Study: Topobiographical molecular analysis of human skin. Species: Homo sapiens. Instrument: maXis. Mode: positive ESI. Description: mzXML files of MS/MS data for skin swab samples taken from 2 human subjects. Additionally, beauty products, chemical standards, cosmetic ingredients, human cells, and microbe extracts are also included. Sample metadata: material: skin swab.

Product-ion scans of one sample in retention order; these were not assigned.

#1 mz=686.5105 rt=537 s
99.0819 469
117.0925 469
128.0695 449
177.1221 469
218.9237 449
234.1286 510
265.1367 489
291.2145 489
297.0985 489
395.3690 469
554.3343 469
665.4529 999
683.8744 469
684.0460 469

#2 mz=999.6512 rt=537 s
179.1095 63
201.1665 50
217.0450 68
284.9803 53
337.1053 999
338.1116 252
371.1085 63
402.0424 71
526.3212 55
589.3411 58
685.4289 255
685.8724 58
686.4336 119
996.6552 58

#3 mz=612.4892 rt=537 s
115.1123 64
173.1548 168
214.1517 59
231.1935 99
243.1749 109
301.2146 77
600.4313 109
600.9326 78
601.4337 59
608.9457 779
609.4470 999
609.9484 742
610.4454 196
610.9532 72

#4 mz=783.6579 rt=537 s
115.1105 97
173.1550 233
231.1921 87
233.1762 75
337.0924 79
365.1357 457
366.1391 146
387.2634 73
429.2695 77
772.5697 63
780.5881 999
781.0911 768
781.5970 410
782.1010 251

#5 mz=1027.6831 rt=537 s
257.2167 50
337.1501 48
365.1350 999
366.1350 226
367.1485 42
473.8361 44
632.4750 42
653.4513 52
665.4595 46
685.4357 142
686.4510 60
687.4457 52
690.4777 48
969.6874 42

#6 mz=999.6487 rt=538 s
246.1436 55
278.2147 55
335.1871 68
335.2149 65
337.1043 999
338.1093 213
339.1128 187
340.0370 60
464.8776 55
685.4280 297
686.4349 161
709.1865 60
713.4975 55
995.7513 55

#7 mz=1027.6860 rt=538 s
184.0768 50
226.0470 57
237.0891 47
291.8924 50
365.1366 999
365.2379 64
366.1386 255
439.2083 45
441.2029 52
548.9230 50
608.0019 59
685.4318 146
990.2145 47
999.9418 57

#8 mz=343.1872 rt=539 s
105.0332 390
106.0355 79
119.0543 36
163.0755 999
164.0777 156
213.0860 33
218.9380 46
240.2283 42
304.7312 37
307.1899 33
340.3610 50
341.1160 33
341.3548 39
341.3865 34

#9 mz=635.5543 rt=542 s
115.1119 414
173.1537 451
175.1339 354
231.1953 329
283.2632 487
337.1037 378
365.1401 329
626.9760 560
627.4698 999
629.9707 329
630.9620 329
633.4645 524
633.5804 439
633.9971 414

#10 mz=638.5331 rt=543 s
117.0904 79
173.1521 158
231.1984 95
243.1771 68
269.7199 59
405.3166 69
626.9806 153
627.4793 201
627.9783 109
629.4520 82
635.4895 999
635.9905 860
636.4916 494
636.9880 162

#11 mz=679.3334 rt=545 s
337.1044 604
338.1072 96
365.1357 999
366.1388 223
367.1451 46
663.4551 56
664.4574 46

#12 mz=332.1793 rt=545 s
105.0322 185
129.9916 32
140.0226 33
149.0598 999
150.0629 153
151.0614 33
158.9617 32
242.1951 38
277.1381 35

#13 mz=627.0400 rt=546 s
115.1113 326
173.1532 999
175.1319 187
214.1526 195
231.1942 330
233.1751 271
269.7203 251
298.7407 358
327.7621 541
356.7806 179
423.3562 171
623.4609 171
624.7903 199
625.4647 271

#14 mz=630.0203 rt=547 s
115.1112 478
117.0914 418
173.1532 679
174.1574 312
231.1966 278
233.1754 401
269.7156 282
272.1981 389
298.7371 282
347.2795 286
626.9739 999
627.4744 781
627.9793 312
628.4727 341

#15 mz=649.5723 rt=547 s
337.1044 999
338.1081 230
339.1068 30
646.4539 59
646.9452 36

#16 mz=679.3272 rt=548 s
337.1042 503
338.1077 114
365.1357 999
366.1394 286

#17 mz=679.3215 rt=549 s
337.1055 499
338.1079 93
339.1055 38
365.1359 999
366.1390 203
367.1413 41

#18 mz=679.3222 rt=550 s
337.1053 480
338.1060 117
365.1358 999
366.1389 270
367.1397 55

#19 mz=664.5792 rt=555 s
101.0990 381
115.1125 350
117.0923 484
159.1348 515
233.1784 361
283.2649 309
321.1036 299
365.1308 484
423.0931 278
655.9960 999
656.4965 381
658.4760 433
661.4689 299
664.5725 474

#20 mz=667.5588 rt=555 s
115.1119 103
117.0887 86
173.1533 262
231.1945 95
311.2172 82
353.0808 112
365.1402 101
388.2114 84
561.3920 86
656.5010 90
664.5098 999
665.0090 915
665.5063 445
666.0121 146

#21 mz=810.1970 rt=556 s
115.1108 875
117.0922 360
173.1530 504
175.1334 484
229.0371 278
233.0109 278
278.7158 299
337.1053 432
365.1337 999
366.1437 329
414.8240 288
674.3940 288
808.2665 309
808.6188 309

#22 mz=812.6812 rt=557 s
115.1118 178
117.0916 238
173.1515 160
231.1978 114
233.1780 102
283.2634 105
337.1087 102
365.1338 355
366.1347 99
809.6157 999
809.6814 123
810.1190 906
810.6149 710
811.1218 238

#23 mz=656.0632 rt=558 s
115.1116 513
117.0908 472
173.1526 999
231.1957 472
233.1763 336
269.7216 300
272.1935 300
298.7397 381
299.2412 254
327.7625 422
328.2594 295
337.1054 522
338.1121 445
339.1097 427

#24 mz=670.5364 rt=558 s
115.1126 76
173.1527 61
231.1951 40
658.4689 78
658.9758 85
666.9877 812
667.4898 999
667.9890 463
668.4888 149
668.9932 49

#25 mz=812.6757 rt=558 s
115.1110 190
117.0901 247
173.1536 238
231.1979 187
233.1718 122
283.2639 113
365.1367 610
366.1360 208
499.3376 181
809.6178 853
810.1136 999
810.5258 110
810.6212 556
811.1167 241

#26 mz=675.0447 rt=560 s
255.2260 34
283.2616 59
284.2686 31
337.1044 561
365.1365 999
366.1394 42
671.4670 66

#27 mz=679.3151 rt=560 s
337.1050 509
338.1085 105
365.1368 999
366.1393 237
367.1407 46

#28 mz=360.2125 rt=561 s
105.0329 367
106.0365 37
163.0752 999
164.0791 150
165.0792 39

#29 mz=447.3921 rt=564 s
99.1118 43
121.0284 116
141.1623 171
149.0239 999
150.0269 131
150.0512 43
167.0341 558
168.0369 133
277.9256 88
280.1949 49
365.1335 145
366.1420 103
384.1522 49
445.3474 43

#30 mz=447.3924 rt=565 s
121.0279 42
149.0235 999
150.0267 133
167.0345 305
261.1125 44
277.9233 44
307.1586 46
307.2005 57
307.2283 51
325.7889 44
337.1107 66
365.1350 225
399.2495 46
405.3582 49

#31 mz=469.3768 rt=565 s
141.1106 567
173.1574 621
175.0154 999
192.9425 783
195.1054 567
250.9079 594
252.9907 567
265.1664 567
291.1729 567
299.2379 702
329.1733 783
365.1373 567
421.3593 594
466.3782 594

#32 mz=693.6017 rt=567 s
115.1121 749
117.0912 678
129.9872 749
173.1537 946
255.2300 696
301.2156 553
309.2794 696
338.1157 660
353.0821 517
365.1353 785
382.1175 714
685.0195 999
691.4721 696
691.5478 660

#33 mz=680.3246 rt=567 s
337.1054 642
338.1073 141
365.1366 999
366.1391 289
367.1379 59
663.4366 49

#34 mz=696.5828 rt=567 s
115.1113 321
116.1161 123
173.1522 170
231.2015 143
337.1129 139
369.2595 123
381.1084 313
562.3365 119
685.5078 194
693.5306 999
694.0323 916
694.5377 614
694.9907 131
695.0397 305

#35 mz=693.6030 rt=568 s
115.1102 303
117.0900 530
173.1544 999
175.1338 333
231.1924 356
233.1735 310
255.2382 288
298.7365 469
381.1023 333
429.2932 341
659.4585 273
685.0176 628
685.5162 552
686.0226 613

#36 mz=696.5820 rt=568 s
115.1124 197
173.1542 168
231.1950 97
337.1032 66
382.1183 62
685.0157 138
685.5239 137
686.0261 74
687.4829 64
692.9871 81
693.5324 999
694.0304 808
694.5351 441
695.0339 223

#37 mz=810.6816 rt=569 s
115.1097 737
117.0918 500
173.1534 999
173.1888 333
175.1357 607
231.2000 844
283.2622 630
337.1018 464
365.1389 702
791.5527 440
801.0868 357
802.0993 607
807.5396 547
808.5961 452

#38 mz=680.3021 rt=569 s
337.1051 421
338.1070 113
365.1364 999
366.1391 218
367.1429 63

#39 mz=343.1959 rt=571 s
105.0339 263
106.0343 57
123.9383 37
163.0753 999
164.0786 150
295.0397 33
341.3936 36

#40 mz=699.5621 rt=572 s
115.1117 45
173.1526 83
174.1574 46
214.1536 50
231.1931 38
309.2823 62
371.2345 40
430.2901 35
687.9908 70
696.0092 826
696.5096 999
697.0106 649
697.5109 227
698.0093 91

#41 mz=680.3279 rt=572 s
337.1046 593
338.1067 160
339.1133 37
365.1353 999
366.1385 235
367.1389 49

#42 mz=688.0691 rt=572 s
115.1099 256
173.1518 782
185.1305 172
231.2046 243
269.7242 265
289.2424 265
291.2222 168
327.7623 150
365.1471 150
480.3860 186
685.0158 521
685.5214 999
686.0207 221
686.5230 442

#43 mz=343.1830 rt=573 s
105.0332 391
106.0329 120
108.0453 70
136.0774 53
139.0763 73
163.0750 999
164.0759 181
192.9399 70
205.0204 64
261.1078 47
273.1743 64
293.2089 81
309.1936 59
341.2616 64

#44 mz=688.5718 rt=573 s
115.1142 351
173.1525 999
231.1940 475
233.1735 400
243.1748 405
269.7176 243
272.1970 270
385.8182 238
386.2987 227
685.0206 799
685.5170 869
686.0209 302
686.5052 259
687.0206 286

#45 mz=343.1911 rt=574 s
105.0334 387
106.0340 65
107.0494 71
107.9626 73
155.1003 68
163.0756 999
164.0791 152
176.9506 62
187.1078 68
223.0739 56
225.1335 59
261.1083 65
280.1584 62
341.2668 59

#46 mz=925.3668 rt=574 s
223.0551 131
225.0421 168
247.9296 157
248.9153 123
299.0631 168
341.0213 131
355.0695 138
360.0250 127
371.1035 318
445.1134 138
447.1189 153
677.9762 135
922.0089 999
923.0131 378

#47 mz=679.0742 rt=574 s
337.1053 601
338.1075 119
365.1361 999
366.1391 234

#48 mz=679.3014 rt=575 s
337.1056 430
338.1083 91
365.1357 999
366.1389 262

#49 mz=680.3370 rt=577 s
337.1041 411
338.1084 125
365.1355 999
366.1402 268
367.1394 59

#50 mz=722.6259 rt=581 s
117.0898 487
226.9475 425
231.2037 475
283.2620 687
357.2721 375
365.1294 599
366.1389 437
381.1063 999
382.1066 375
714.5405 475
719.5042 350
719.6093 624
720.6360 487
720.6954 362

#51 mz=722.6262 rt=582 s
115.1110 504
117.0915 757
173.1537 971
175.1348 644
231.1932 626
233.1748 318
307.2617 318
337.1013 430
381.1091 999
714.0419 691
715.0356 541
717.5185 318
719.6215 327
720.5565 579

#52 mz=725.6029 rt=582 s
117.0901 93
175.1318 58
231.1960 60
289.2280 60
337.1091 70
381.1092 86
445.3036 73
714.0349 58
714.5521 76
716.5280 57
722.5502 617
723.0526 999
723.5547 261
724.0488 228

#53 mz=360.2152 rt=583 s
105.0329 219
106.0369 46
163.0759 999
164.0785 104

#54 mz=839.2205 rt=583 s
133.0860 595
175.1308 999
185.1279 714
215.1431 595
227.2005 857
272.1894 595
310.2779 666
311.2948 690
311.9336 595
365.1426 642
407.2869 619
617.4272 642
836.6321 714
837.6232 833

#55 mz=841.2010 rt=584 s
115.1125 133
117.0895 247
157.0999 79
173.1530 219
227.1996 94
231.1957 88
233.1766 88
291.2104 88
389.2917 79
837.7728 79
838.6329 710
839.1358 999
839.6428 562
841.2123 82

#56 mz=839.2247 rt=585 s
115.0728 186
117.0929 395
167.0613 209
173.1208 201
173.1527 999
174.1530 178
195.1110 178
214.1497 225
227.1974 364
231.1917 201
350.2575 186
820.2733 186
830.6294 194
837.5501 240

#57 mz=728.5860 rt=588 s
115.1108 53
173.1532 68
185.1341 47
231.1973 54
337.1052 81
338.1125 49
429.2833 49
718.0245 49
725.0278 773
725.5314 999
725.9283 41
726.0307 846
726.5299 325
727.0375 124

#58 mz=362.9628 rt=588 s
91.0526 59
101.8601 50
105.0334 318
106.0367 169
163.0751 999
164.0792 338
175.1303 53
221.1172 53
226.9521 342
278.8984 64
323.8754 57
343.1584 81
344.1577 145
361.1801 53

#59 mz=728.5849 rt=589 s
115.1108 52
117.0890 48
173.1520 65
233.1706 32
301.2149 34
337.1051 32
429.2887 63
716.5051 32
725.0295 591
725.5319 999
726.0325 485
726.5332 162
727.0338 45

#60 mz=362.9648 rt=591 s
105.0331 365
106.0378 92
163.0748 999
164.0789 258
179.0966 88
225.9695 88
226.2505 96
226.9515 453
252.8706 85
268.7723 100
276.0438 85
294.9305 88
344.1621 138
347.3166 85

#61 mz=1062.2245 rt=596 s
112.0869 169
123.0793 81
141.1138 999
142.1147 115
175.1039 72
178.1345 75
219.1182 78
236.1502 75
399.2016 69
539.7803 66
621.1666 72
710.3783 75
882.6565 75
895.5504 66
